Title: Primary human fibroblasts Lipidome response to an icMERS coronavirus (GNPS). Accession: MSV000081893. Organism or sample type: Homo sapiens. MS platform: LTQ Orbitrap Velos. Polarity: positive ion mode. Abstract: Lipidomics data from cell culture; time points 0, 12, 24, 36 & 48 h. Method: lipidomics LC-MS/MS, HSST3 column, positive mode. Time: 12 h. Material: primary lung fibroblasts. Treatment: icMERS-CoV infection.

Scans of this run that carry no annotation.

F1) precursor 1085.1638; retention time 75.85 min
DOMINANT (> 50 %): 1050.337	1068.290
MAJOR (15–50 %): 1032.268	1067.279
MINOR (4–15 %): 831.793	1011.404	1025.176	1049.281
TRACE (≤ 4 %): 681.524	812.629	832.632	997.096	1026.231	1027.401	1040.745	1051.121	1069.147

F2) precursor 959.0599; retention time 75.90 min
DOMINANT (> 50 %): 941.229	942.226
MAJOR (15–50 %): 646.861	647.828
MINOR (4–15 %): 924.207

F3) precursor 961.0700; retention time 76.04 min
DOMINANT (> 50 %): 942.275	943.279	944.131
MAJOR (15–50 %): 647.842	925.993
MINOR (4–15 %): 646.914	648.966

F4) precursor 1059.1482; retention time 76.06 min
DOMINANT (> 50 %): 1042.282
MINOR (4–15 %): 999.421	1041.246
TRACE (≤ 4 %): 1006.280	1024.251	1043.552

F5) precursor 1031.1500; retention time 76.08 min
DOMINANT (> 50 %): 1013.392	1014.305
MINOR (4–15 %): 372.402	464.349	475.357	549.772	643.683	693.866	813.082	816.886	902.052	904.963	934.276	971.123	987.983	994.856	996.442
TRACE (≤ 4 %): 829.768

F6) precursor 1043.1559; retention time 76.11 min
DOMINANT (> 50 %): 1025.184	1026.173
MAJOR (15–50 %): 1007.290	1008.287
MINOR (4–15 %): 688.892	718.991	771.871	954.908	958.802	965.262	981.045	982.988	984.091	985.402	986.338	990.471
TRACE (≤ 4 %): 1000.287	1011.126

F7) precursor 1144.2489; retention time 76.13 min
DOMINANT (> 50 %): 1127.314	1128.250
MAJOR (15–50 %): 578.360	763.848	810.862	892.718	893.972	979.272	1113.434
MINOR (4–15 %): 648.025	751.571	847.909	891.666	896.060	1063.047	1065.374	1085.542	1089.336

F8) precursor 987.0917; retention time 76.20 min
DOMINANT (> 50 %): 969.514	970.219
MINOR (4–15 %): 968.253
TRACE (≤ 4 %): 927.126	929.057	951.195	970.861

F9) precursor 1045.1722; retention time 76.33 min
DOMINANT (> 50 %): 1027.331	1028.271
MAJOR (15–50 %): 956.858	984.834	987.218	1009.296
MINOR (4–15 %): 593.738	680.973	702.657	717.956	813.836	914.141	967.957	970.786	982.974	1003.375	1010.299	1014.055

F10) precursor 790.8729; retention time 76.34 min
DOMINANT (> 50 %): 300.325
MAJOR (15–50 %): 184.073	790.873
MINOR (4–15 %): 185.077	282.315	338.378	534.595
TRACE (≤ 4 %): 772.861

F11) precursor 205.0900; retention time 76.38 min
DOMINANT (> 50 %): 149.035	187.166
MAJOR (15–50 %): 145.066	163.141	188.085
MINOR (4–15 %): 101.072	131.143	132.971	159.165	173.093
TRACE (≤ 4 %): 121.109	140.872

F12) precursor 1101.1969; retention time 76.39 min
DOMINANT (> 50 %): 1101.182
MAJOR (15–50 %): 95.023	106.902	187.033	201.127	208.242	334.676	353.733	423.674	537.669	565.919	581.937	611.218	639.700	749.436	872.454	1042.738	1083.216

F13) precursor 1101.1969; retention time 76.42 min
DOMINANT (> 50 %): 1084.356
MINOR (4–15 %): 1083.365
TRACE (≤ 4 %): 1066.361	1085.238

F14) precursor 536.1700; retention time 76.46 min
DOMINANT (> 50 %): 281.051	299.061
MAJOR (15–50 %): 149.045	167.055	344.976	415.036
MINOR (4–15 %): 221.084	223.063	239.094	326.965	341.017	359.028	417.857	476.869
TRACE (≤ 4 %): 147.065	225.042	355.070	503.105

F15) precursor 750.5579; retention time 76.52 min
DOMINANT (> 50 %): 732.765
MAJOR (15–50 %): 364.392	387.325	390.426	692.517	732.077	733.663
MINOR (4–15 %): 361.301	365.431	392.429	580.767	609.750	626.779	674.597	690.643	714.831	720.632	734.482

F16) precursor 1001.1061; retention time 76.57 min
DOMINANT (> 50 %): 983.230	984.159
MAJOR (15–50 %): 957.418	982.509
MINOR (4–15 %): 645.919	651.658	653.444	730.975	757.685	808.599	886.285	888.148	913.111	941.319	955.166	958.234	965.287	966.272

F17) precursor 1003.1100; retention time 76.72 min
DOMINANT (> 50 %): 985.077	986.112
MAJOR (15–50 %): 943.758	960.949
MINOR (4–15 %): 301.239	664.526	700.724	706.071	758.844	870.893	918.060	918.990	942.744	944.441	953.231	973.611	987.124	1000.896

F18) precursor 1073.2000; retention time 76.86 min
DOMINANT (> 50 %): 1056.245
MAJOR (15–50 %): 1013.090	1015.048	1055.192
MINOR (4–15 %): 633.899	859.776	891.247	939.186	945.962	972.312	999.331	1014.159	1020.215	1038.011	1041.245	1057.154	1058.021	1064.247

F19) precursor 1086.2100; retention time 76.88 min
DOMINANT (> 50 %): 1069.225	1070.209
MAJOR (15–50 %): 1027.010
MINOR (4–15 %): 330.148	350.435	377.720	632.519	763.888	834.760	835.996	903.212	994.471	1027.976	1029.116	1030.039	1040.708	1056.471	1079.280

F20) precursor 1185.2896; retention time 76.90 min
DOMINANT (> 50 %): 1185.296
MAJOR (15–50 %): 1167.419
MINOR (4–15 %): 837.994	1097.628	1100.291	1150.538	1156.267	1168.321
TRACE (≤ 4 %): 577.520	851.889	875.277	1083.394	1087.370	1108.213	1130.402	1135.353	1151.707	1153.206

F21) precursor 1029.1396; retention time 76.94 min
DOMINANT (> 50 %): 1012.230
MAJOR (15–50 %): 1011.046
MINOR (4–15 %): 397.445	945.031	969.116	970.966	983.210	994.287	999.144	1012.945
TRACE (≤ 4 %): 295.201	321.246	662.469	892.241	941.235	954.076	969.838	971.576

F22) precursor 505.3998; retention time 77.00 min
DOMINANT (> 50 %): 487.449
MAJOR (15–50 %): 469.662	488.425	497.287
MINOR (4–15 %): 235.241	281.012	282.913	361.218	411.340	417.040	431.407	443.451	445.398	446.491	447.514	459.389	473.382	489.165

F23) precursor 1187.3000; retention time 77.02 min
DOMINANT (> 50 %): 1169.373	1170.383
MAJOR (15–50 %): 295.367	540.563	557.799	769.035	789.086	873.851	963.309	1026.154	1047.396	1102.454	1111.213	1127.437	1135.519	1151.574	1157.504	1159.776

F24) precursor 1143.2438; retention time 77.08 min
DOMINANT (> 50 %): 1126.420
MAJOR (15–50 %): 1125.292
MINOR (4–15 %): 575.647	639.643	664.784	812.944	826.008	849.044	856.822	857.912	891.699	968.936	1005.078	1017.878	1083.297	1086.398	1090.635	1107.134

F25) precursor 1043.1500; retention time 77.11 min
DOMINANT (> 50 %): 1025.198	1026.376
MAJOR (15–50 %): 982.844
MINOR (4–15 %): 367.208	489.536	617.685	658.707	687.891	944.692	955.228	981.039	984.173	1003.353	1007.181	1008.274	1009.222	1011.935	1015.298

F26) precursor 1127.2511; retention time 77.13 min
DOMINANT (> 50 %): 1109.272
MAJOR (15–50 %): 1067.073	1091.518	1092.411	1110.307
MINOR (4–15 %): 500.344	619.347	751.646	859.106	902.321	953.113	969.417	1014.250	1039.363	1077.559	1097.427	1099.824	1101.115

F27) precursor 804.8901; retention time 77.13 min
DOMINANT (> 50 %): 184.073	804.890
MAJOR (15–50 %): 300.326
MINOR (4–15 %): 296.330	356.388
TRACE (≤ 4 %): 338.378

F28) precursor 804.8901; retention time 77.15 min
DOMINANT (> 50 %): 356.429
MINOR (4–15 %): 357.077	786.924	787.745
TRACE (≤ 4 %): 184.109	300.337

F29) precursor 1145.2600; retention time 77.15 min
DOMINANT (> 50 %): 201.127
MAJOR (15–50 %): 173.096
MINOR (4–15 %): 115.972	139.948	145.839	155.898	184.839	202.130	331.256	336.795	356.701	362.176	487.305	707.991	1113.573

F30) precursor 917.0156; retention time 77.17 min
DOMINANT (> 50 %): 917.014
MAJOR (15–50 %): 356.388
MINOR (4–15 %): 300.326	352.393
TRACE (≤ 4 %): 282.315	296.331	328.357	338.378	899.001

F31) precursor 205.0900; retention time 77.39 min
DOMINANT (> 50 %): 149.133	187.164
MAJOR (15–50 %): 188.065
MINOR (4–15 %): 106.860	147.041	161.209	163.040	177.166
TRACE (≤ 4 %): 121.116	125.155	162.198	164.026	171.892

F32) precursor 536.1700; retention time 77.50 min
DOMINANT (> 50 %): 281.051	299.061
MAJOR (15–50 %): 149.045	344.976	415.036
MINOR (4–15 %): 167.055	221.084	223.063	239.095	326.965	341.017	359.028	417.856	476.870
TRACE (≤ 4 %): 225.043	320.919	355.069	503.106

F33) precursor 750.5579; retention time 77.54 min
DOMINANT (> 50 %): 364.313	390.372	732.695
MAJOR (15–50 %): 387.456	392.402	579.893	690.760	733.761
MINOR (4–15 %): 577.807	578.856	580.797	595.943	626.766	632.870	647.720	706.256	707.756	720.728

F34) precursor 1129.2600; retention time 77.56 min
DOMINANT (> 50 %): 1111.276
MAJOR (15–50 %): 805.246	1015.337	1056.371	1069.091	1086.416	1112.555
MINOR (4–15 %): 474.476	532.730	686.945	747.949	771.785	841.306	946.049	1041.400	1047.215	1095.545	1097.692

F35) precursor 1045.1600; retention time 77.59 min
DOMINANT (> 50 %): 985.005	1027.212	1028.202
MAJOR (15–50 %): 557.312	895.871	957.501	962.953	985.921	1001.150
MINOR (4–15 %): 483.514	613.950	718.113	897.590	927.642	987.148	988.010	999.536	1016.055

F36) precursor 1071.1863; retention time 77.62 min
DOMINANT (> 50 %): 1054.271
MAJOR (15–50 %): 1053.252
MINOR (4–15 %): 492.465	545.028	876.765	955.055	991.803	997.195	1009.849	1011.010	1011.859	1036.138	1040.371	1051.702
TRACE (≤ 4 %): 239.249	936.305	985.279	1029.381

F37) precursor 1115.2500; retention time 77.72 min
DOMINANT (> 50 %): 1115.237
MINOR (4–15 %): 1054.634	1081.459	1097.129
TRACE (≤ 4 %): 410.373	440.080	662.773	782.821	797.800	836.027	863.831	897.290	932.898	958.974	970.994	1053.332	1083.651	1098.203

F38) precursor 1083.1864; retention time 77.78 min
DOMINANT (> 50 %): 1083.183
MAJOR (15–50 %): 184.073
MINOR (4–15 %): 95.086	123.116	145.114	695.417	867.443	1079.787
TRACE (≤ 4 %): 109.000	161.880	174.821	250.882	1028.134

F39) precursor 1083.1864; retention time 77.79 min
DOMINANT (> 50 %): 1065.242	1066.293
MINOR (4–15 %): 647.876	719.743	721.442	783.584	814.094	879.474	908.867	965.849	985.338	995.328	998.577	1023.199	1023.997	1047.327	1048.397	1053.511

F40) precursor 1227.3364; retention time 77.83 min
DOMINANT (> 50 %): 1227.333
MAJOR (15–50 %): 1209.502	1210.532
MINOR (4–15 %): 846.623	982.273	1135.199	1151.718	1190.515
TRACE (≤ 4 %): 666.756	700.265	765.795	882.040	999.869	1018.449	1063.969	1067.470	1138.320	1145.408

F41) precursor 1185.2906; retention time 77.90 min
DOMINANT (> 50 %): 1168.591
MAJOR (15–50 %): 1167.613
MINOR (4–15 %): 555.437	715.689	719.681	849.925	873.890	882.884	884.369	931.973	1054.328	1125.232	1127.512	1129.430	1140.663	1142.166	1150.194	1176.152

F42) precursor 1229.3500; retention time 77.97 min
DOMINANT (> 50 %): 1212.308
MAJOR (15–50 %): 541.828	625.733	671.649	922.898	1030.210	1049.707	1079.918	1132.207	1141.029	1156.278	1169.504	1170.226	1173.820	1186.171	1200.292	1211.317	1225.560

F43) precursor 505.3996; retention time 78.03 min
DOMINANT (> 50 %): 487.593
MAJOR (15–50 %): 488.456
MINOR (4–15 %): 223.124	281.178	283.058	343.231	357.219	403.311	417.199	428.283	431.318	445.330	447.427	470.410	471.351	477.368	489.269	497.137

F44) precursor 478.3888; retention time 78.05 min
DOMINANT (> 50 %): 460.435	461.423
MAJOR (15–50 %): 418.334	419.253
MINOR (4–15 %): 390.341	393.331	401.433	404.184	405.283	420.506	421.349	436.522	437.218	442.364	443.370	444.498	469.262
TRACE (≤ 4 %): 415.380

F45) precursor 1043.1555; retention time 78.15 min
DOMINANT (> 50 %): 1025.219	1026.184
MAJOR (15–50 %): 983.218
MINOR (4–15 %): 349.237	487.536	593.817	614.747	774.077	786.030	956.125	965.836	966.799	969.001	983.935	985.778	1006.940	1009.589	1034.350

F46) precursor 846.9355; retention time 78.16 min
DOMINANT (> 50 %): 184.073	846.936
MINOR (4–15 %): 356.388	590.657
TRACE (≤ 4 %): 185.078	534.595	828.928

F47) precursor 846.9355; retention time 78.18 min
DOMINANT (> 50 %): 356.413
MINOR (4–15 %): 828.890	829.959
TRACE (≤ 4 %): 184.067	357.315	787.668	788.841

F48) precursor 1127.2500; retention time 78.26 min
DOMINANT (> 50 %): 1065.168	1109.396
MAJOR (15–50 %): 477.800	895.644	1014.590	1029.354	1055.071	1067.398	1069.436	1071.401	1079.738	1082.290	1092.907	1097.163	1110.323	1111.096	1118.758
MINOR (4–15 %): 873.173

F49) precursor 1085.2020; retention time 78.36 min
DOMINANT (> 50 %): 1067.312	1068.260
MAJOR (15–50 %): 833.762	1025.110	1026.364	1050.075
MINOR (4–15 %): 756.828	916.118	952.884	964.891	981.718	997.057	1000.871	1011.924	1024.238	1028.096	1039.413	1051.663

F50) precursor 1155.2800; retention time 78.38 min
DOMINANT (> 50 %): 1137.381
MAJOR (15–50 %): 1053.430	1067.510	1075.465	1080.964	1123.213	1127.330	1138.507
MINOR (4–15 %): 702.714	713.681	909.047	938.964	1047.309	1097.551	1108.698	1111.989	1125.607	1139.418

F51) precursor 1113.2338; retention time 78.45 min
DOMINANT (> 50 %): 1053.196	1095.159	1096.170
MAJOR (15–50 %): 418.435	486.724	607.683	692.908	832.550	854.037	860.788	872.193	952.360	981.114	1051.410	1054.889	1057.318	1069.389	1076.636

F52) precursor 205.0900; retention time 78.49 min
DOMINANT (> 50 %): 149.101	187.128
MAJOR (15–50 %): 135.111	163.183	164.040
MINOR (4–15 %): 137.166	145.046	146.081	153.183	187.916

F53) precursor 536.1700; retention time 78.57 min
DOMINANT (> 50 %): 281.051	299.062	415.036
MAJOR (15–50 %): 149.045	359.028	476.870
MINOR (4–15 %): 167.055	221.084	223.063	239.095	341.017	344.976	417.857	503.106
TRACE (≤ 4 %): 225.043	297.083	320.919	326.965

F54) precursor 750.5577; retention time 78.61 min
DOMINANT (> 50 %): 364.316	732.725
MAJOR (15–50 %): 387.406	390.424	626.764	690.615	733.711
MINOR (4–15 %): 361.326	564.605	578.389	628.056	652.831	665.493	674.704	692.063	692.744	694.122	714.396

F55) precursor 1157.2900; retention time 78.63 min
DOMINANT (> 50 %): 1139.184
MAJOR (15–50 %): 1009.091	1027.504	1121.154	1140.171
MINOR (4–15 %): 374.140	560.141	682.652	776.983	807.945	885.974	1022.985	1056.350	1063.061	1097.225	1098.003	1099.392	1122.660

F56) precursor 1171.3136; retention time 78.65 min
DOMINANT (> 50 %): 919.757	1111.559	1153.342
MAJOR (15–50 %): 660.687	832.358	838.895	840.963	940.865	985.499	997.049	1067.304	1077.807	1126.049	1128.056	1140.199	1142.357	1154.345	1162.734

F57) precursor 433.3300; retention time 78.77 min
DOMINANT (> 50 %): 98.984
MAJOR (15–50 %): 208.953	210.950
MINOR (4–15 %): 320.918	322.916
TRACE (≤ 4 %): 212.946

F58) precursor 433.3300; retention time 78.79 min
DOMINANT (> 50 %): 320.990	322.975
MAJOR (15–50 %): 127.104	275.143	289.225	415.427	416.323
MINOR (4–15 %): 99.112	149.155	209.107	211.095	293.257	307.276	318.944	320.307	321.990	323.932	397.409

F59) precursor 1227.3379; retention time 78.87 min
DOMINANT (> 50 %): 1210.438
MINOR (4–15 %): 497.845	598.710	962.298	1111.974	1124.204	1125.523	1137.717	1151.554	1154.966	1167.235	1168.018	1181.315	1197.521	1207.588	1209.269
TRACE (≤ 4 %): 1014.226	1103.315

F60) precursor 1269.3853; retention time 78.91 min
DOMINANT (> 50 %): 1252.613
MAJOR (15–50 %): 1207.359	1233.830	1234.620	1251.420
MINOR (4–15 %): 342.930	762.715	829.998	831.878	862.862	919.477	958.576	1138.379	1145.713	1167.904	1184.484	1208.699	1210.398

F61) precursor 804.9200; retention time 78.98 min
DOMINANT (> 50 %): 804.153
MAJOR (15–50 %): 805.088

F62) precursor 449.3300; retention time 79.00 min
DOMINANT (> 50 %): 290.174	291.276	431.499
MAJOR (15–50 %): 85.069	141.046	289.269	308.246	389.417	391.472	432.697
MINOR (4–15 %): 143.081	233.198	309.275	347.277	377.406	422.445
TRACE (≤ 4 %): 276.146	317.196

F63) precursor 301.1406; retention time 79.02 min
DOMINANT (> 50 %): 301.141
MINOR (4–15 %): 240.231
TRACE (≤ 4 %): 92.910	101.036	101.045	106.902	118.067	138.000	175.881	240.945	255.053	277.825	280.220	282.314	294.826

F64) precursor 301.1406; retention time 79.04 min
DOMINANT (> 50 %): 283.306
MAJOR (15–50 %): 245.139	255.265	284.300
MINOR (4–15 %): 189.155	197.096	201.252	203.177	213.231	223.137	224.128	239.218	242.264	249.135	256.085	259.129	265.308	285.183

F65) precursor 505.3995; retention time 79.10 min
DOMINANT (> 50 %): 487.423
MAJOR (15–50 %): 283.066	445.429	447.465	497.216
MINOR (4–15 %): 281.202	371.258	379.360	415.095	420.026	420.909	431.330	446.455	459.415	461.351	469.482	473.389	488.541

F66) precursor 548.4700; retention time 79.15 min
DOMINANT (> 50 %): 106.898	109.101	120.995	133.085	194.854	348.729	370.388	484.870
MAJOR (15–50 %): 132.027	453.005	504.330

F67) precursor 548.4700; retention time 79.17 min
DOMINANT (> 50 %): 475.441	530.518	531.466
MAJOR (15–50 %): 488.550	489.472	513.486
MINOR (4–15 %): 305.216	306.167	361.291	362.246	416.258	461.439	471.369	505.534	506.723	512.540	514.542	529.817

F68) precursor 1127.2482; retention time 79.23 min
DOMINANT (> 50 %): 1067.166	1109.330	1110.389
MAJOR (15–50 %): 730.888	755.907	800.506	852.407	1069.217	1095.954
MINOR (4–15 %): 348.767	595.000	863.854	898.855	923.992	1082.812	1089.090	1112.458	1118.548

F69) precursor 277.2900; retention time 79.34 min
DOMINANT (> 50 %): 146.118
MAJOR (15–50 %): 132.109
MINOR (4–15 %): 146.815	203.134	235.231	259.151
TRACE (≤ 4 %): 221.135	231.241	260.186

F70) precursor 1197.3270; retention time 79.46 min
DOMINANT (> 50 %): 1179.468
MAJOR (15–50 %): 671.822	923.498	991.841	1004.767	1065.142	1110.221	1137.924	1139.479	1167.514	1180.320
MINOR (4–15 %): 681.719	937.886	1070.120	1093.229	1096.265	1123.451	1136.864

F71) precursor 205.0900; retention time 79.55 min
DOMINANT (> 50 %): 149.176	187.153
MAJOR (15–50 %): 133.127	135.126	145.105	146.943	188.096
MINOR (4–15 %): 162.130

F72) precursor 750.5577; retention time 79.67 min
DOMINANT (> 50 %): 732.605
MAJOR (15–50 %): 364.304	387.478	390.366	392.270	626.723	690.767	733.682
MINOR (4–15 %): 353.249	578.059	665.725	666.781	676.628	690.123	692.736	707.776	714.872	718.773

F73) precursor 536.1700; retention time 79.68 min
DOMINANT (> 50 %): 281.051	299.061	415.036
MAJOR (15–50 %): 149.045	359.028
MINOR (4–15 %): 167.055	221.084	223.063	239.095	341.017	344.976	417.856	476.869	503.106
TRACE (≤ 4 %): 225.042	297.082	320.919	326.966

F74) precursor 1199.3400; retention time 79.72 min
DOMINANT (> 50 %): 998.732	1038.280	1139.554	1163.292	1173.833	1181.301	1182.223
MAJOR (15–50 %): 463.512	518.077	689.031	767.736	782.925	830.869	921.648	1114.499	1140.398	1164.363	1169.640
